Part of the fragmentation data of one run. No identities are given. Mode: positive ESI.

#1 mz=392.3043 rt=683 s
57.0725 <23>
71.0870 <31>
113.1335 <20>
149.0235 <999>
150.0270 <496>
167.0340 <122>
168.0371 <69>
271.9413 <31>
279.1603 <38>
280.1645 <73>
296.9178 <31>
314.9276 <24>
331.9543 <21>

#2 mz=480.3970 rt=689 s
88.0772 <111>
88.1131 <999>
89.0808 <55>
89.1166 <437>
90.1198 <41>
100.1104 <22>
223.0638 <37>
236.1511 <83>
281.0509 <21>
297.0858 <103>
344.9501 <69>
355.0747 <93>
371.0921 <59>
372.9569 <83>
372.9735 <83>
372.9942 <48>
385.0094 <72>
393.1732 <24>
393.2244 <49>
393.2530 <98>
420.1916 <38>
463.1193 <46>
463.3622 <40>
463.3880 <66>
480.3966 <903>

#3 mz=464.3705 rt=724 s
74.0984 <779>
88.1130 <37>
223.0589 <29>
280.1286 <24>
341.0110 <44>
343.0161 <89>
381.2074 <28>
381.2240 <28>
422.2444 <17>
429.0940 <23>
431.0862 <114>
447.0892 <18>
447.1147 <101>
447.2041 <24>
447.3429 <18>
464.3732 <999>

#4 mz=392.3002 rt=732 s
57.0729 <22>
71.0877 <34>
149.0238 <999>
150.0270 <506>
167.0340 <121>
168.0378 <64>
271.9440 <30>
279.1592 <36>
280.1631 <68>
296.9149 <38>
314.9271 <34>
331.9545 <30>

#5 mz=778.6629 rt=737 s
116.1441 <72>
193.0156 <19>
221.0481 <136>
237.0424 <22>
461.2926 <52>
473.3287 <220>
489.3223 <18>
713.5701 <20>
725.6101 <83>
731.5858 <17>
743.6206 <708>
760.6567 <24>
761.6297 <79>
778.6558 <999>

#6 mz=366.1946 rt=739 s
88.1128 <269>
201.0448 <142>
223.1025 <26>
261.9978 <20>
263.0128 <25>
264.0241 <20>
279.0927 <999>
282.1838 <21>
296.9137 <61>
305.8898 <22>
314.9390 <39>
348.9865 <35>

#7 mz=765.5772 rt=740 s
60.0829 <7>
88.1129 <16>
102.1289 <88>
103.1311 <22>
184.0870 <21>
341.2751 <22>
579.5333 <47>
579.5612 <8>
580.5417 <326>
618.1970 <9>
624.5106 <32>
664.4407 <22>
669.5147 <9>
680.6223 <18>
705.5083 <18>
721.4787 <9>
763.1632 <9>
765.5701 <999>

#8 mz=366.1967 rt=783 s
88.1136 <318>
201.0462 <129>
223.1109 <23>
261.9944 <28>
263.0126 <35>
279.0938 <999>
296.9109 <37>
321.9772 <31>
331.9554 <30>
348.9814 <30>
366.2011 <322>

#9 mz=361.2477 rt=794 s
88.1128 <92>
98.9744 <26>
100.1162 <46>
105.0329 <168>
105.0370 <54>
106.0350 <54>
128.9531 <239>
154.9347 <33>
163.0762 <545>
164.0781 <589>
222.9116 <39>
240.9181 <163>
240.9887 <999>
256.8826 <21>
256.9973 <253>
257.0262 <105>
278.1429 <110>
278.1982 <66>
282.8765 <66>
298.9169 <23>
300.8832 <387>
300.9295 <239>
300.9714 <114>
301.0312 <46>
301.0513 <296>
301.1380 <114>
301.2111 <205>
319.1443 <47>
319.1619 <47>
343.8992 <73>
344.1309 <49>
344.1591 <426>

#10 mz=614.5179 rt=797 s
83.0879 <13>
100.1132 <234>
252.9855 <15>
266.9997 <18>
281.0145 <75>
295.0317 <26>
309.0432 <20>
309.0818 <5>
549.3257 <19>
551.3008 <7>
563.3417 <80>
579.3757 <95>
579.5414 <15>
597.3857 <40>
597.4499 <17>
614.5162 <999>

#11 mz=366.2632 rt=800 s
88.1132 <514>
201.0460 <106>
223.1065 <38>
279.0929 <999>
282.1877 <24>
331.2489 <32>
366.2609 <171>

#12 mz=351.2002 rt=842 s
62.9835 <47>
84.0825 <38>
85.0415 <31>
88.1138 <84>
100.1120 <34>
104.9921 <153>
107.9654 <31>
127.0882 <109>
128.9535 <55>
165.0686 <38>
169.9706 <49>
186.9949 <398>
196.1452 <42>
197.1281 <110>
204.0118 <53>
204.9755 <43>
205.0137 <85>
247.0432 <88>
256.9086 <60>
262.9443 <36>
263.0518 <435>
267.1492 <37>
268.1331 <147>
268.9950 <440>
272.8853 <37>
288.8991 <139>
290.9209 <38>
290.9594 <115>
291.0461 <38>
298.9187 <187>
306.9262 <26>
309.1730 <92>
309.1970 <105>
316.9293 <199>
333.9566 <232>
351.2049 <999>

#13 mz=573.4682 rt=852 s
59.0629 <211>
88.1073 <17>
183.1472 <8>
183.1845 <17>
252.9772 <20>
253.9704 <53>
261.0993 <13>
261.1210 <20>
413.2751 <25>
415.2760 <42>
431.9803 <9>
453.1833 <88>
453.2334 <26>
468.8554 <27>
469.2604 <18>
485.0109 <36>
490.2501 <37>
513.1575 <28>
513.1914 <65>
513.2247 <28>
513.2574 <65>
515.2650 <19>
556.3172 <19>
573.4654 <999>

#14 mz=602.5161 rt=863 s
88.0774 <319>
88.1139 <999>
100.1142 <37>
525.2184 <108>
537.2604 <60>
555.2606 <91>

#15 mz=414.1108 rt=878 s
88.0776 <83>
88.1131 <999>
102.1288 <33>
208.9491 <33>
301.1389 <26>
302.1453 <26>
336.9043 <24>
353.9383 <166>
353.9735 <25>
354.0053 <25>
378.9179 <395>
396.9296 <52>
414.1143 <369>

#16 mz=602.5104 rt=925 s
88.0769 <351>
88.1136 <999>
100.1113 <39>
525.2194 <78>
537.2508 <40>

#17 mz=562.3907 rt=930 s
88.0793 <56>
88.1137 <999>
100.1150 <79>
502.1198 <30>

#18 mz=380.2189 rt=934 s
84.0834 <33>
88.1145 <152>
100.1145 <52>
102.1286 <668>
127.0888 <22>
201.0483 <32>
204.0237 <28>
251.0485 <118>
256.9663 <42>
259.9386 <131>
259.9598 <63>
259.9943 <42>
279.0931 <634>
285.9437 <66>
285.9562 <22>
297.1514 <22>
297.1660 <22>
301.8656 <34>
301.8889 <56>
319.8816 <174>
319.9691 <23>
320.0030 <70>
320.0499 <23>
338.9712 <72>
380.2170 <999>

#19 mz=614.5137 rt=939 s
83.0879 <13>
100.1132 <252>
133.0863 <5>
252.9858 <18>
267.0009 <22>
281.0156 <60>
295.0310 <14>
309.0413 <17>
521.2557 <7>
549.3279 <7>
563.3430 <81>
579.3729 <82>
579.5250 <16>
597.3881 <32>
597.4583 <23>
614.5169 <999>

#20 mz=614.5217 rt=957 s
55.0570 <6>
83.0871 <13>
100.1127 <241>
238.9655 <9>
252.9796 <12>
252.9917 <11>
266.9994 <23>
281.0156 <63>
295.0301 <18>
309.0479 <16>
549.3311 <16>
551.3151 <15>
563.3434 <92>
579.3795 <99>
579.5331 <10>
597.3912 <40>
597.4572 <19>
614.5164 <999>

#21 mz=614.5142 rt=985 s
83.0872 <13>
100.1130 <238>
252.9843 <22>
266.9960 <8>
267.0061 <7>
281.0155 <69>
295.0302 <19>
309.0433 <12>
309.0812 <7>
489.0664 <8>
521.2543 <7>
549.3381 <12>
551.3018 <10>
563.3439 <82>
579.3772 <107>
579.5312 <10>
597.3964 <31>
597.4388 <5>
597.4583 <13>
614.5168 <999>

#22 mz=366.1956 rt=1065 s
88.1142 <271>
201.0456 <128>
223.1032 <26>
261.9973 <21>
263.0191 <47>
279.0942 <999>
286.8962 <35>
296.9172 <48>
305.9444 <32>
314.9207 <49>
331.9528 <82>
348.9838 <41>
366.2006 <336>

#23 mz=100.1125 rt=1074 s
53.0417 <40>
55.0584 <999>
83.0886 <718>
100.1152 <582>

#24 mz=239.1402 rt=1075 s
59.0590 <22>
84.0845 <87>
85.0435 <44>
102.0920 <15>
105.0300 <63>
105.0376 <40>
110.0203 <15>
110.0244 <54>
114.0327 <23>
127.0532 <33>
127.0914 <16>
128.0431 <16>
152.0739 <36>
154.0823 <151>
155.0568 <95>
155.0841 <64>
163.0724 <50>
163.0808 <109>
164.9227 <9>
170.0847 <30>
197.0911 <215>
197.1368 <41>
239.1417 <999>

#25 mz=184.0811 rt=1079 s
82.9987 <944>
101.0089 <351>
101.1057 <562>
124.0256 <999>
142.9349 <167>
143.0615 <836>

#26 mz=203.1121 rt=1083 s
59.0692 <20>
82.9978 <918>
101.0085 <839>
101.9494 <107>
142.9586 <63>
143.0134 <254>
143.0554 <999>
161.1150 <101>
161.9706 <101>
203.1138 <387>

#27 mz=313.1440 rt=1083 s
65.0476 <32>
91.0564 <928>
100.1137 <40>
121.0264 <81>
149.0227 <999>
190.9966 <22>
205.0875 <468>
212.1408 <35>
226.1632 <36>
234.8900 <49>
252.9727 <38>
255.1357 <51>
271.9446 <26>
294.9852 <27>
313.1416 <740>

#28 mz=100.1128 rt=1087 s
53.0418 <41>
55.0581 <999>
83.0881 <711>
100.1142 <613>

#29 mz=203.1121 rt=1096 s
83.0000 <850>
101.0103 <633>
101.9456 <92>
128.9526 <136>
143.0196 <274>
143.0559 <999>
161.9716 <58>
203.1114 <253>

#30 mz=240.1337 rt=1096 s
84.0831 <47>
85.0417 <295>
98.9762 <23>
127.0860 <345>
138.9700 <37>
139.0877 <49>
141.0983 <19>
149.0225 <57>
153.1034 <10>
157.9768 <108>
158.0049 <39>
179.9919 <37>
180.9761 <214>
195.1256 <33>
198.0982 <33>
198.1195 <33>
198.1588 <44>
240.1343 <999>

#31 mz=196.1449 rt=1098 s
54.9404 <54>
69.9617 <205>
69.9731 <30>
71.9449 <46>
84.0835 <67>
95.0227 <35>
112.0512 <284>
113.9516 <912>
154.0944 <406>
154.9765 <996>
178.1181 <24>
196.1433 <999>

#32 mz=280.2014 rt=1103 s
84.0823 <98>
98.9773 <999>
99.9802 <152>
100.1104 <31>
113.0640 <62>
126.0927 <54>
137.0365 <122>
149.0242 <154>
150.0260 <170>
154.0599 <55>
158.9964 <449>
159.0338 <292>
160.0010 <343>
160.0363 <383>
160.0736 <40>
173.0532 <44>
174.0585 <35>
179.0782 <63>
196.1062 <106>
196.1367 <32>
197.1273 <47>
201.0457 <231>
202.0483 <353>
210.1256 <42>
219.0504 <35>
219.0945 <64>
220.0193 <61>
220.0544 <121>
220.0682 <31>
220.0941 <141>
238.1194 <35>
238.1533 <271>
238.1926 <44>
252.1672 <137>
263.1514 <33>
280.2025 <363>

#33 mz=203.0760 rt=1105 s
82.9994 <999>
84.0007 <48>
88.0741 <63>
98.1009 <22>
98.9788 <30>
100.1143 <22>
100.9798 <30>
101.0091 <655>
101.0422 <38>
101.9496 <57>
101.9704 <98>
102.9686 <23>
111.0047 <67>
117.0676 <32>
125.0205 <84>
128.9532 <110>
143.0194 <331>
143.0359 <98>
143.0563 <636>
155.0834 <37>
161.0706 <29>
161.0916 <29>
161.9712 <86>
162.0041 <67>
162.0361 <38>
186.1338 <41>
188.1296 <41>
190.0389 <31>

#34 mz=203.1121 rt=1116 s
82.9986 <999>
83.0255 <45>
98.9754 <50>
101.0088 <620>
101.9482 <88>
101.9587 <69>
101.9884 <75>
102.9665 <51>
111.0039 <125>
125.0303 <42>
128.9553 <177>
142.9669 <30>
142.9790 <52>
143.0196 <276>
143.0308 <119>
143.0556 <924>
161.0996 <32>
161.9663 <56>
162.0096 <119>
185.0809 <51>
186.0490 <68>
186.1068 <85>
188.1359 <68>
203.1136 <444>

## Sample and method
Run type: pooled QC
Method: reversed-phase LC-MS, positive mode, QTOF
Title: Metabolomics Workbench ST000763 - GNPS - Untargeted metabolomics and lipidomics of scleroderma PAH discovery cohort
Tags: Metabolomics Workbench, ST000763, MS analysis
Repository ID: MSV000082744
